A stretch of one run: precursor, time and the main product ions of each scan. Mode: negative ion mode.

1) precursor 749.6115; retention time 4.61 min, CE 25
s [25-100%] at m/z 283.264, 309.280, 749.612.
w [0-5%] at m/z 283.228, 284.268, 301.236, 310.283, 457.329.

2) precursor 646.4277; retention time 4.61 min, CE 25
s [25-100%] at m/z 364.171, 646.427.
m [5-25%] at m/z 99.925, 281.248.
w [0-5%] at m/z 91.057, 133.165, 140.057, 144.900, 301.217, 364.223, 397.166, 401.763.

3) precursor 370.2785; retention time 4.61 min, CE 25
s [25-100%] at m/z 78.341, 84.306, 170.464, 178.701, 301.215, 302.600, 351.542.

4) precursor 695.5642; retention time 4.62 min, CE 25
s [25-100%] at m/z 255.233, 283.264, 695.565.
m [5-25%] at m/z 301.225.
w [0-5%] at m/z 387.355, 424.723.

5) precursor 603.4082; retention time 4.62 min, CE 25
s [25-100%] at m/z 113.024, 277.122, 301.209.
m [5-25%] at m/z 110.939, 187.106.

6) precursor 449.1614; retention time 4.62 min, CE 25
s [25-100%] at m/z 381.174.
m [5-25%] at m/z 163.984, 168.044, 301.210.

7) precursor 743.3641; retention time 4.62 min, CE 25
s [25-100%] at m/z 159.084.
m [5-25%] at m/z 382.314, 422.218, 522.891.

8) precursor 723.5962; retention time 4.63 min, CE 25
s [25-100%] at m/z 283.264, 723.596.
w [0-5%] at m/z 284.268.

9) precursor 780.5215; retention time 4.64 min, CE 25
s [25-100%] at m/z 283.265, 780.523.
m [5-25%] at m/z 99.925, 157.968, 301.216, 424.225, 707.492.
w [0-5%] at m/z 94.079, 94.891, 109.111, 120.012, 351.402, 440.227.

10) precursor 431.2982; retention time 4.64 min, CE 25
s [25-100%] at m/z 75.045, 99.924, 158.978, 215.116, 226.965, 295.354, 301.233, 359.789, 399.123.

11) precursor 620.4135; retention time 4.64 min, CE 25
s [25-100%] at m/z 338.154, 364.172, 620.408.
m [5-25%] at m/z 99.924, 301.201, 301.237.
w [0-5%] at m/z 111.929, 197.215, 219.192, 281.247, 300.341, 307.928, 391.804, 514.475.

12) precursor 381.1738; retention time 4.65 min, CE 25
s [25-100%] at m/z 381.174.
m [5-25%] at m/z 99.925, 115.920, 116.927.
w [0-5%] at m/z 100.932, 117.935, 337.183, 351.162, 363.161, 369.173, 377.143.

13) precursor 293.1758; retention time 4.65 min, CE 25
s [25-100%] at m/z 221.154, 236.105, 293.178.
m [5-25%] at m/z 193.159, 220.146.
w [0-5%] at m/z 249.185.

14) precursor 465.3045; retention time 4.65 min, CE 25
s [25-100%] at m/z 96.959, 146.922, 174.956, 192.928, 301.230.
m [5-25%] at m/z 90.939, 97.063, 110.940, 192.807, 242.852, 275.307, 333.067, 397.227.

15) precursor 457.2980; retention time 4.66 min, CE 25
s [25-100%] at m/z 115.920, 425.138.
m [5-25%] at m/z 99.925, 100.932, 116.928, 172.954, 174.956, 283.264, 304.913.
w [0-5%] at m/z 194.086, 230.075, 409.205, 453.173.

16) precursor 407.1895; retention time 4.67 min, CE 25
s [25-100%] at m/z 407.189.
m [5-25%] at m/z 99.925, 115.920, 116.927.
w [0-5%] at m/z 100.933, 117.935, 139.039, 202.919, 345.188, 350.118, 363.199, 377.178, 389.177, 395.189, 403.158.

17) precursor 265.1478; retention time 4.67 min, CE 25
s [25-100%] at m/z 265.148.
m [5-25%] at m/z 96.959.

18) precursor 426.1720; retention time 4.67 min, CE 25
s [25-100%] at m/z 99.925, 115.920, 144.922, 381.174.
m [5-25%] at m/z 100.933, 116.928, 118.899, 168.058, 226.921, 301.206, 301.240, 390.187.
w [0-5%] at m/z 110.946.

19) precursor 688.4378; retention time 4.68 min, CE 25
s [25-100%] at m/z 381.174, 407.190.
m [5-25%] at m/z 99.925, 116.927.
w [0-5%] at m/z 115.920, 161.064, 235.889, 261.753, 275.336, 301.234, 407.254, 421.168.

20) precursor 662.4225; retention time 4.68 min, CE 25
s [25-100%] at m/z 381.174.
m [5-25%] at m/z 116.927, 199.134, 355.158, 407.191.
w [0-5%] at m/z 99.924, 115.919, 283.264, 301.236.

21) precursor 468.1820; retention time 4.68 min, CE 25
s [25-100%] at m/z 99.925, 115.920, 116.928, 144.922, 175.941, 301.213, 384.198, 412.191, 423.186, 424.194, 455.174, 468.180.
m [5-25%] at m/z 133.901, 184.948, 343.047, 414.207, 421.933.

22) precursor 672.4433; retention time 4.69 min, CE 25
s [25-100%] at m/z 364.171, 390.186, 672.443.
m [5-25%] at m/z 99.925.
w [0-5%] at m/z 82.086, 226.762, 281.248, 299.020, 301.219, 307.264, 346.359, 364.123, 397.168, 398.689.

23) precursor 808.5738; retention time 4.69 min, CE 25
s [25-100%] at m/z 283.264, 723.598, 808.576.
m [5-25%] at m/z 255.234, 470.379, 600.695.

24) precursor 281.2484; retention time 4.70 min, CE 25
s [25-100%] at m/z 281.248.
w [0-5%] at m/z 281.175, 281.321.

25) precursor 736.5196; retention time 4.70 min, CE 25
s [25-100%] at m/z 736.519.
w [0-5%] at m/z 184.123, 184.144.

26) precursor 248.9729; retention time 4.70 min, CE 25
s [25-100%] at m/z 248.973.
m [5-25%] at m/z 112.985.
w [0-5%] at m/z 180.911.

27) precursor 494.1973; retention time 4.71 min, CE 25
s [25-100%] at m/z 99.925, 101.057, 115.920, 116.927, 144.922, 210.950, 228.817, 289.940, 297.281, 352.097, 371.080, 437.198, 438.209, 450.210, 466.210, 481.192, 494.200.

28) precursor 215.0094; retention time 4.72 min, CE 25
s [25-100%] at m/z 215.009.
w [0-5%] at m/z 214.961, 214.970, 215.059, 215.128.

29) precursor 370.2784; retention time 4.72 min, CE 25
s [25-100%] at m/z 99.925, 113.997, 144.888, 301.227.
m [5-25%] at m/z 110.930, 150.032, 263.713.

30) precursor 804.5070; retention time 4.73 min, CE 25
s [25-100%] at m/z 736.519.

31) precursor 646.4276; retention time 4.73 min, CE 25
s [25-100%] at m/z 364.171, 646.427.
m [5-25%] at m/z 99.925, 281.248, 338.159, 390.187.
w [0-5%] at m/z 76.068, 115.920, 213.197, 301.212, 301.243, 397.170, 438.270.

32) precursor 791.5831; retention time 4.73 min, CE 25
s [25-100%] at m/z 283.264, 723.597.
w [0-5%] at m/z 283.300, 284.268, 301.214, 457.332, 511.049, 542.906, 791.595.

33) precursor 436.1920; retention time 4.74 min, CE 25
s [25-100%] at m/z 99.925, 115.919, 116.927, 231.932, 301.219, 307.262, 374.191, 392.203, 410.213, 436.193.
m [5-25%] at m/z 168.062, 306.754, 315.733, 394.917.

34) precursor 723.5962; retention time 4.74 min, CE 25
s [25-100%] at m/z 283.264, 723.596.
m [5-25%] at m/z 284.267.

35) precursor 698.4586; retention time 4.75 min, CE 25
s [25-100%] at m/z 390.187, 698.458.
m [5-25%] at m/z 99.925, 307.263, 423.181.
w [0-5%] at m/z 101.033, 144.910, 159.083, 163.169, 174.954, 301.208, 408.810, 673.372.

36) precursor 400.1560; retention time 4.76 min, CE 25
s [25-100%] at m/z 99.924, 115.920, 118.898, 136.039, 144.922, 301.235, 355.159, 364.171.
m [5-25%] at m/z 92.049, 100.933, 110.938, 116.928, 263.027, 390.875.

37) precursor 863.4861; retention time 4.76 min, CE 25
s [25-100%] at m/z 281.228, 283.243, 325.219, 327.233, 527.384, 863.494.
m [5-25%] at m/z 109.009, 173.146, 227.182, 231.216.

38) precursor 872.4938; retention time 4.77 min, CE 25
s [25-100%] at m/z 736.519.
w [0-5%] at m/z 736.673, 804.515.

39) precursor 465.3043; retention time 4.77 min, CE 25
s [25-100%] at m/z 465.308.
m [5-25%] at m/z 96.959.
w [0-5%] at m/z 192.928, 230.078, 301.221, 365.735, 432.081.

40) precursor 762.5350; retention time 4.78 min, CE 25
s [25-100%] at m/z 762.534.
w [0-5%] at m/z 84.725, 190.627.

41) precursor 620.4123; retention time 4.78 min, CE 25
s [25-100%] at m/z 338.156, 364.170, 620.412.
m [5-25%] at m/z 99.925, 283.264.
w [0-5%] at m/z 85.048, 229.254, 266.977, 281.251, 412.680, 449.726.

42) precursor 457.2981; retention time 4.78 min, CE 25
s [25-100%] at m/z 115.920, 174.955, 283.264, 425.136.
m [5-25%] at m/z 83.049, 99.925, 108.874, 172.954, 197.223, 301.237, 304.916.

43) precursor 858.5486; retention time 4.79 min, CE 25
s [25-100%] at m/z 255.233, 279.234, 293.211, 335.219, 798.529.
m [5-25%] at m/z 456.877.

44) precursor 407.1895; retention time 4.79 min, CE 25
s [25-100%] at m/z 407.189.
m [5-25%] at m/z 99.925, 115.920, 116.928.
w [0-5%] at m/z 100.932, 139.040, 230.204, 310.089, 345.191, 363.199, 377.178, 389.180, 395.189, 401.144, 403.158.

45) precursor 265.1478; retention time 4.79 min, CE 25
s [25-100%] at m/z 265.148.
m [5-25%] at m/z 96.959.

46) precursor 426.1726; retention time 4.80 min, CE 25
s [25-100%] at m/z 99.925, 115.920, 144.922, 381.174.
m [5-25%] at m/z 100.933, 116.928, 118.899, 171.085, 301.232, 348.974, 390.186.

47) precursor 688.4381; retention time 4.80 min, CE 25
s [25-100%] at m/z 381.174, 407.190.
m [5-25%] at m/z 99.925, 116.928, 301.226.
w [0-5%] at m/z 247.859, 259.207, 365.124, 467.285, 545.713.

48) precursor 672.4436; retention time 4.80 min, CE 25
s [25-100%] at m/z 364.170, 390.188, 672.443.
m [5-25%] at m/z 99.925, 281.248, 397.169.
w [0-5%] at m/z 163.214, 211.991, 307.265.

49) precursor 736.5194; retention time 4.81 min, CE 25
s [25-100%] at m/z 736.519.
w [0-5%] at m/z 184.124.

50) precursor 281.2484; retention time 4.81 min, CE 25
s [25-100%] at m/z 281.248.
w [0-5%] at m/z 281.176.

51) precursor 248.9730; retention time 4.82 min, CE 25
s [25-100%] at m/z 248.973.
m [5-25%] at m/z 112.985.
w [0-5%] at m/z 180.912.

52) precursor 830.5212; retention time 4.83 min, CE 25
s [25-100%] at m/z 762.535.
m [5-25%] at m/z 301.222.
w [0-5%] at m/z 770.563.

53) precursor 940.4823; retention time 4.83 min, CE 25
s [25-100%] at m/z 736.519.
m [5-25%] at m/z 301.226.
w [0-5%] at m/z 521.995, 736.410, 736.670, 804.508.

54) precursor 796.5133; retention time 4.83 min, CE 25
s [25-100%] at m/z 255.233, 361.238, 736.521, 796.507.
m [5-25%] at m/z 119.998, 146.895, 168.048, 173.829, 196.037, 273.185, 281.804, 452.278, 738.522.

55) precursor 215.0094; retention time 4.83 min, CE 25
s [25-100%] at m/z 215.009.
w [0-5%] at m/z 214.960, 215.048, 215.057, 215.128.

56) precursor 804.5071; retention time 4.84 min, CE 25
s [25-100%] at m/z 736.519.

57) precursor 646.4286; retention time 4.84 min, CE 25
s [25-100%] at m/z 364.171, 646.427.
m [5-25%] at m/z 99.925, 281.249, 390.192.
w [0-5%] at m/z 149.176, 220.945, 338.156, 377.715.

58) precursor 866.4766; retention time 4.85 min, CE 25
s [25-100%] at m/z 820.472.
m [5-25%] at m/z 301.215, 806.538.
w [0-5%] at m/z 168.054, 365.005, 422.281, 866.487.

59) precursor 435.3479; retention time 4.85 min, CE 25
s [25-100%] at m/z 435.348.
m [5-25%] at m/z 123.080.
w [0-5%] at m/z 335.903, 403.125.

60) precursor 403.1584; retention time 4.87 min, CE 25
s [25-100%] at m/z 99.925, 115.920, 116.927, 403.159.
m [5-25%] at m/z 79.085, 141.187, 198.922, 301.204, 301.239, 399.126.

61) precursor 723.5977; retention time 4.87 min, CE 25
s [25-100%] at m/z 283.264, 723.599.
m [5-25%] at m/z 301.205, 301.237.
w [0-5%] at m/z 136.101, 216.268, 376.093, 531.279.

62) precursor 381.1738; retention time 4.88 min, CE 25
s [25-100%] at m/z 381.174.
m [5-25%] at m/z 99.925, 115.920, 116.928.
w [0-5%] at m/z 100.925, 100.932, 117.936, 337.183, 351.164, 369.174, 377.143.

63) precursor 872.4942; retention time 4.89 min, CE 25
s [25-100%] at m/z 736.519.
w [0-5%] at m/z 227.751, 736.366, 736.669, 758.500, 804.506.

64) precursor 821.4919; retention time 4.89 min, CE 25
s [25-100%] at m/z 736.520, 737.523, 821.500.
m [5-25%] at m/z 301.218, 763.536.
w [0-5%] at m/z 98.957, 110.939, 232.028, 590.888.

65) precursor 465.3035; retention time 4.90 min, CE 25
s [25-100%] at m/z 465.310.
m [5-25%] at m/z 96.959, 174.955, 192.928, 217.277, 301.199, 301.240.
w [0-5%] at m/z 78.915, 220.234, 393.376, 447.245.

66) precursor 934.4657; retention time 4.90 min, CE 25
s [25-100%] at m/z 820.473.
m [5-25%] at m/z 264.866, 692.718, 736.521, 866.472, 888.458.

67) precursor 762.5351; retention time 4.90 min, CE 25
s [25-100%] at m/z 762.534.
w [0-5%] at m/z 84.725, 190.627.

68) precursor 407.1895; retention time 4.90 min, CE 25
s [25-100%] at m/z 407.190.
m [5-25%] at m/z 99.925, 115.920, 116.928.
w [0-5%] at m/z 95.050, 199.115, 251.318, 301.236, 363.200, 370.217, 389.178, 395.187, 403.158.

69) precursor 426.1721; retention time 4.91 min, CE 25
s [25-100%] at m/z 99.925, 115.920, 144.923, 381.173.
m [5-25%] at m/z 100.932, 116.928, 118.899, 301.219, 363.952.
w [0-5%] at m/z 144.903.

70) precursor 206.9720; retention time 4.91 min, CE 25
s [25-100%] at m/z 162.982, 206.972.
m [5-25%] at m/z 118.992, 121.029, 163.112.
w [0-5%] at m/z 95.100, 122.057, 138.853, 139.006, 163.004, 163.076, 164.896.

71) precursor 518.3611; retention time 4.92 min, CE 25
s [25-100%] at m/z 518.361.
m [5-25%] at m/z 140.011, 196.037.
w [0-5%] at m/z 97.859, 103.077, 143.010, 218.872.

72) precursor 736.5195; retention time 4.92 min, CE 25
s [25-100%] at m/z 736.519.
w [0-5%] at m/z 184.124.

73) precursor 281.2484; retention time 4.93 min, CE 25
s [25-100%] at m/z 281.248.
w [0-5%] at m/z 281.175, 281.188.

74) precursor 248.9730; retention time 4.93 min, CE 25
s [25-100%] at m/z 248.973.
m [5-25%] at m/z 112.985.
w [0-5%] at m/z 154.973, 180.911.

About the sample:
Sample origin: Mus musculus
Instrument: Thermo Q Exactive Plus Orbitrap
Material: liver
Method: negative mode, reversed phase C18
Treatment: 24 h fasting, no NAC
Genotype: wild type
Sample: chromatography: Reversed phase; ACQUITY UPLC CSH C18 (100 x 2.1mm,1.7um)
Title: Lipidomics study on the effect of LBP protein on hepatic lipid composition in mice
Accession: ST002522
